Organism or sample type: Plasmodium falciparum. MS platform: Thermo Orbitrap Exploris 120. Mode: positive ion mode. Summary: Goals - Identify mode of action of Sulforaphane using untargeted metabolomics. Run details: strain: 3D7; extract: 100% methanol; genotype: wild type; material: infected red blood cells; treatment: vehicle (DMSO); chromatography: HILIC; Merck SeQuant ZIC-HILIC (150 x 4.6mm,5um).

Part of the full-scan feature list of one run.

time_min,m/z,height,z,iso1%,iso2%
11.11,315.143,7.2e6,-,-,-
11.12,148.060,1.3e7,-,-,-
11.12,120.065,1.2e7,-,-,-
11.12,133.080,1.1e7,1,8,-
11.14,184.079,6.6e6,-,-,-
11.15,185.077,4.7e7,1,14,1
11.17,132.077,2.4e8,-,-,-
11.17,120.065,1.3e7,1,4,-
11.18,184.068,5.3e6,-,-,-
11.18,184.080,4.0e6,-,-,-
11.18,129.066,3.4e6,-,-,-
11.18,184.081,3.4e6,-,-,-
11.20,202.078,4.7e6,1,15,-
11.21,132.066,6.0e6,-,-,-
11.21,130.050,5.4e6,-,-,-
11.21,249.108,4.6e6,1,15,-
11.24,84.044,5.6e6,-,-,-
11.26,184.073,8.3e8,1,6,1
11.26,302.135,3.7e6,1,16,-
11.29,156.077,3.8e7,1,6,-
11.29,214.084,7.4e6,1,7,-
11.29,102.055,5.3e6,1,5,-
11.30,130.050,5.0e7,-,-,-
11.30,262.051,1.7e7,1,5,3
11.30,84.044,1.5e7,-,-,-
11.30,213.098,7.9e6,-,-,-
11.30,149.064,5.4e6,1,13,-
11.30,90.055,5.3e6,-,-,-
11.32,148.060,1.0e8,1,0,1
11.32,428.037,2.2e7,1,11,2
11.32,244.166,8.4e6,1,12,-
11.33,230.096,2.6e7,-,-,-
11.35,84.044,2.2e7,-,-,-
11.35,489.115,7.3e6,1,17,4
11.35,336.048,3.5e6,-,-,-
11.38,131.053,6.0e6,-,-,-
11.39,711.070,5.1e6,-,-,-
11.39,195.080,4.8e6,-,-,-
11.44,147.076,5.1e8,1,0,-
11.44,195.080,4.0e6,1,9,-
11.45,130.050,1.6e8,1,5,1
11.45,84.044,3.2e7,1,4,-
11.45,148.080,2.7e7,1,2,-
11.45,713.067,6.3e6,-,-,-
11.45,101.071,6.1e6,1,5,-
11.45,715.064,5.1e6,-,-,-
11.45,341.149,4.2e6,1,12,-
11.45,717.061,3.2e6,-,-,-
11.50,148.073,3.8e6,-,-,-
11.51,147.080,3.6e6,1,16,73
11.51,104.071,3.5e6,-,-,-
11.53,130.050,1.5e8,1,0,-
11.54,245.113,3.1e7,1,11,1
11.59,134.045,1.3e7,-,-,-
11.60,104.071,1.5e7,-,-,-
11.62,288.093,5.8e7,1,6,7
11.62,211.084,5.4e6,1,15,-
11.62,87.044,3.4e6,-,-,-
11.63,133.061,2.9e7,-,-,-
11.63,485.199,2.0e7,1,20,3
11.63,134.045,1.3e7,1,5,-
11.63,86.060,3.4e6,-,-,-
11.71,133.061,3.9e7,1,4,1
11.71,155.043,5.9e6,1,5,-
11.71,87.055,3.3e6,-,-,-
11.77,231.098,9.2e7,1,10,1
11.83,142.026,4.2e6,-,-,-
11.89,212.095,7.3e7,-,-,-
11.89,442.186,3.8e6,1,18,7
11.92,475.326,1.3e7,1,25,-
11.92,284.172,4.7e6,1,13,-
11.94,340.260,9.9e7,2,41,-
11.94,399.145,2.1e7,1,16,4
11.94,234.077,4.1e6,1,7,-
11.94,90.091,4.0e6,1,6,-
11.97,701.494,1.3e7,1,38,10
12.00,90.091,4.3e6,-,-,-
12.06,106.050,6.9e6,-,-,-
12.15,508.003,3.7e7,1,11,3
12.17,136.062,3.8e6,1,5,-
12.23,529.985,4.2e6,1,12,5
12.29,262.907,5.3e6,-,-,-
12.32,142.948,4.2e6,-,-,-
12.33,156.077,5.1e6,1,7,-
12.33,744.083,4.0e6,1,23,6
12.36,701.494,2.8e7,1,40,9
12.36,234.077,4.6e6,1,6,5
12.38,351.251,2.2e7,2,41,-
12.50,128.953,1.8e7,-,-,-
12.65,128.953,3.4e7,-,-,-
12.77,128.953,3.5e7,-,-,-
12.77,234.918,2.2e7,1,3,1
12.77,274.910,1.6e7,-,-,-
12.77,168.946,1.1e7,-,-,-
12.77,340.882,7.2e6,-,-,-
12.77,380.875,4.0e6,1,4,-
12.79,318.900,3.4e6,1,5,-
12.85,475.325,4.9e7,1,26,4
12.85,249.157,6.0e6,1,13,-
12.95,242.642,3.5e6,2,26,-
13.87,470.370,4.6e6,-,-,-
13.93,779.428,4.0e6,-,-,-
13.95,340.260,9.6e7,2,42,-
13.95,212.095,3.0e7,1,7,-
13.95,714.894,5.4e6,-,-,-
13.95,714.476,5.3e6,2,61,-
13.95,453.845,3.4e6,-,-,-
13.96,779.610,4.5e6,-,-,-
13.96,455.350,3.4e6,1,11,-
13.96,713.392,3.4e6,3,79,-
13.98,679.512,6.4e7,1,39,8
13.98,498.402,5.9e6,1,30,-
13.98,779.701,4.4e6,-,-,-
13.98,779.519,4.2e6,-,-,-
13.98,713.559,3.7e6,-,-,-
13.98,724.570,3.4e6,1,41,13
14.01,714.643,8.4e6,-,-,-
14.01,206.152,4.1e6,2,28,-
14.02,714.727,9.0e6,-,-,-
14.04,90.091,5.5e6,-,-,-
14.05,714.560,7.4e6,-,-,-
14.05,714.810,6.6e6,-,-,-
14.05,713.475,3.5e6,-,-,-
14.21,131.118,2.4e7,-,-,-
14.28,131.118,4.4e7,1,7,-
14.39,176.875,7.6e6,-,-,-
14.46,717.468,2.0e7,1,41,8
14.46,176.875,9.2e6,-,-,-
14.46,94.930,7.9e6,-,-,-
14.48,491.300,2.2e7,1,24,6
14.48,265.131,3.7e6,1,13,7
14.57,359.238,3.8e6,-,-,-
14.68,369.250,3.3e6,-,-,-
14.72,357.250,1.3e7,1,19,2
14.74,179.128,4.8e6,-,-,-
14.75,104.107,1.6e7,-,-,-
14.80,104.107,3.5e7,-,-,-
14.86,104.107,5.4e7,-,-,-
14.89,250.051,5.6e6,-,-,-
14.92,104.107,6.6e7,1,0,-
14.94,105.110,3.4e6,1,3,-
14.95,104.107,6.5e7,1,0,-
15.00,203.150,6.8e6,-,-,-
15.08,104.107,4.9e7,-,-,-
15.08,203.150,8.6e6,1,8,-
15.09,189.160,5.1e7,1,0,-
15.09,387.249,1.9e7,1,21,-
15.09,190.163,5.0e6,1,4,-
15.12,104.107,4.6e7,-,-,-
15.17,166.089,5.2e6,-,-,-
15.20,104.107,3.8e7,-,-,-
15.20,373.233,1.2e7,1,20,-
15.20,498.402,4.2e6,1,29,-
15.24,246.181,3.7e6,1,12,-
15.32,90.091,4.5e6,-,-,-
15.32,166.089,4.3e6,-,-,-
15.33,265.112,7.3e6,1,11,-
15.33,133.097,6.0e6,1,4,1
15.37,74.096,3.2e6,-,-,-
15.44,257.933,5.9e6,-,-,-
15.80,147.113,3.6e7,1,6,-
15.80,358.201,7.3e6,1,13,5
15.80,130.086,4.7e6,1,7,-
15.89,90.091,3.4e6,-,-,-
16.34,90.091,4.3e6,-,-,-
16.41,90.091,4.4e6,-,-,-
16.55,74.096,3.8e6,-,-,-
16.63,90.091,4.9e6,-,-,-
16.63,74.096,4.1e6,-,-,-
16.64,175.119,2.0e8,1,7,-
16.64,386.207,1.9e7,1,13,4
16.64,349.231,3.8e6,-,-,-
16.73,288.093,1.0e7,-,-,-
17.04,90.091,4.5e6,-,-,-
17.09,74.096,3.9e6,-,-,-
17.21,74.096,3.3e6,-,-,-
17.27,74.096,3.5e6,-,-,-
17.35,90.091,4.7e6,-,-,-
17.43,212.095,1.1e8,-,-,-
17.51,214.091,4.7e6,-,-,-
17.60,213.098,8.0e6,1,2,4
17.78,349.265,4.6e6,2,35,-
17.81,279.159,4.6e6,1,17,-
17.81,339.264,3.3e6,-,-,-
17.83,340.260,1.4e8,2,41,-
17.83,276.196,1.9e7,1,18,-
17.83,75.502,4.8e6,-,-,-
17.83,497.338,3.8e6,1,33,-
17.86,272.233,3.8e6,-,-,-
17.90,498.402,1.2e7,-,-,-
17.90,75.613,4.5e6,-,-,-
17.95,75.502,1.6e7,-,-,-
17.95,393.311,3.9e6,1,24,-
17.95,499.405,3.6e6,-,-,-
17.98,75.613,7.7e6,-,-,-
18.01,724.570,7.5e6,1,50,12
18.04,462.349,3.2e6,-,-,-
18.06,680.500,3.6e6,-,-,-
18.12,203.086,3.3e6,-,-,-
18.13,453.370,4.2e6,1,16,-
